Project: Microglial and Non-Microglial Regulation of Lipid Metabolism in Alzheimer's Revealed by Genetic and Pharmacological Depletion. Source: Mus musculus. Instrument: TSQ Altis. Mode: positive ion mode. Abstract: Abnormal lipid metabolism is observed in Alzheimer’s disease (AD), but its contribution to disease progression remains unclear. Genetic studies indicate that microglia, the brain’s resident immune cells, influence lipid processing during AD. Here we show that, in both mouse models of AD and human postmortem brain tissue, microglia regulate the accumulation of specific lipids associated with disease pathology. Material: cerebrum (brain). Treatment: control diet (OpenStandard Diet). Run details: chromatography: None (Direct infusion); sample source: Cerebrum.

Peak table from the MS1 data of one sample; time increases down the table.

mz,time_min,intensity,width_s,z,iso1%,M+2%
555.5,0.05,2.3e5,2,-,-,-
510.5,0.06,3.7e5,8,-,-,-
645.1,0.07,1.3e5,8,-,-,-
670.8,0.07,7.1e4,7,-,-,-
620.1,0.09,3.6e5,4,-,-,-
595.0,0.09,2.1e5,10,-,-,-
648.6,0.09,1.4e5,3,-,-,-
739.7,0.09,6.2e4,6,-,-,-
802.8,0.09,5.5e4,6,-,-,-
725.2,0.09,4.5e4,7,-,-,-
779.2,0.09,4.2e4,8,-,-,-
556.0,0.10,2.2e5,10,-,-,-
605.8,0.10,1.5e5,5,-,-,-
609.6,0.10,1.0e5,12,-,-,-
717.1,0.10,8.9e4,6,-,-,-
662.8,0.11,1.3e5,6,-,-,-
630.9,0.11,1.1e5,6,-,-,-
593.8,0.11,1.1e5,5,-,-,-
641.3,0.11,1.1e5,4,-,-,-
745.4,0.11,7.2e4,10,-,-,-
489.6,0.11,6.9e4,8,-,-,-
711.9,0.11,3.9e4,10,-,-,-
567.5,0.14,1.8e5,8,-,-,-
721.3,0.14,6.5e4,7,-,-,-
603.5,0.16,1.2e5,11,-,-,-
601.5,0.16,9.9e4,9,-,-,-
718.3,0.16,6.6e4,3,-,-,-
715.8,0.16,4.1e4,4,-,-,-
749.7,0.16,3.8e4,4,-,-,-
769.5,0.16,3.8e4,10,-,-,-
518.8,0.17,9.3e5,3,-,-,-
528.0,0.17,5.4e5,7,-,-,-
537.0,0.17,3.3e5,5,-,-,-
526.5,0.17,2.0e5,10,-,-,-
531.4,0.17,1.7e5,6,-,-,-
538.7,0.17,1.5e5,3,-,-,-
661.6,0.17,8.7e4,5,-,-,-
608.1,0.17,4.9e4,6,-,-,-
687.8,0.17,4.2e4,10,-,-,-
727.6,0.17,3.2e4,4,-,-,-
770.0,0.17,2.8e4,4,-,-,-
572.9,0.19,3.2e5,8,-,-,-
598.5,0.19,1.6e5,7,-,-,-
594.4,0.19,8.4e4,4,-,-,-
504.3,0.20,6.1e5,3,-,-,-
700.2,0.20,1.7e5,5,-,-,-
701.1,0.20,1.5e5,3,-,-,-
646.1,0.20,5.4e4,4,-,-,-
821.7,0.20,2.9e4,6,-,-,-
621.8,0.21,1.6e5,3,-,-,-
707.6,0.21,5.9e4,7,-,-,-
602.2,0.22,2.0e5,5,-,-,-
552.2,0.25,2.6e5,4,-,-,-
